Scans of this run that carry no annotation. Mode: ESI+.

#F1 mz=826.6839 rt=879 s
815.6550/45|815.6752/50|815.6833/100|815.6954/65|815.7075/65|815.7196/55|815.7277/25|826.6757/84|826.6838/99

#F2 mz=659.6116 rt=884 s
659.4600/22|659.4781/31|659.4890/40|659.5035/22|659.5216/22|659.5579/13|659.5833/64|659.5978/68|659.6051/58|659.6124/82|659.6196/100|659.6378/46|659.6450/31|659.6523/18

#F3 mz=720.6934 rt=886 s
59.0579/4|59.0655/7|720.6940/63|720.7017/100

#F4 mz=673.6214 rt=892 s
59.0665/3|673.6201/94|673.6274/100

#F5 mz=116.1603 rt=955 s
72.0820/6|72.0868/4|74.0992/100

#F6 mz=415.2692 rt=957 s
59.0611/10|272.1779/5|415.2672/47|415.2729/100

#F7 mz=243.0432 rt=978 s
124.9682/19|141.9916/63|141.9967/50|165.9973/19|183.0161/31|183.0218/94|183.0256/69|183.0333/37|183.9730/19|184.9882/31|243.0447/100

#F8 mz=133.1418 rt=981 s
58.0849/3|59.0700/3|86.1014/13|86.1080/3|87.0981/10|87.1007/6|87.1047/10|88.0222/6|91.1015/6|133.1388/67|133.1437/100

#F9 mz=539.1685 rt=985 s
522.1396/22|539.1644/100

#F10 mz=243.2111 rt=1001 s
113.0559/12|124.9669/12|141.9986/38|165.9921/19|165.9957/15|183.0125/15|183.0182/54|183.0220/100|183.0278/54|183.9732/8|184.9826/12|184.9903/27|187.1489/12

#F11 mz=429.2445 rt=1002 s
59.0624/28|173.0335/16|429.2433/91|429.2492/100

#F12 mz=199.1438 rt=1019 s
69.0768/16|98.9713/16|111.1141/16|157.1017/16|158.0115/77|199.1407/100|199.1467/61

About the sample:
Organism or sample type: Homo sapiens
Preparation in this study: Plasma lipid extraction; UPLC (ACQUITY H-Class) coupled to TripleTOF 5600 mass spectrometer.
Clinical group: cervical cancer
Material: plasma
Data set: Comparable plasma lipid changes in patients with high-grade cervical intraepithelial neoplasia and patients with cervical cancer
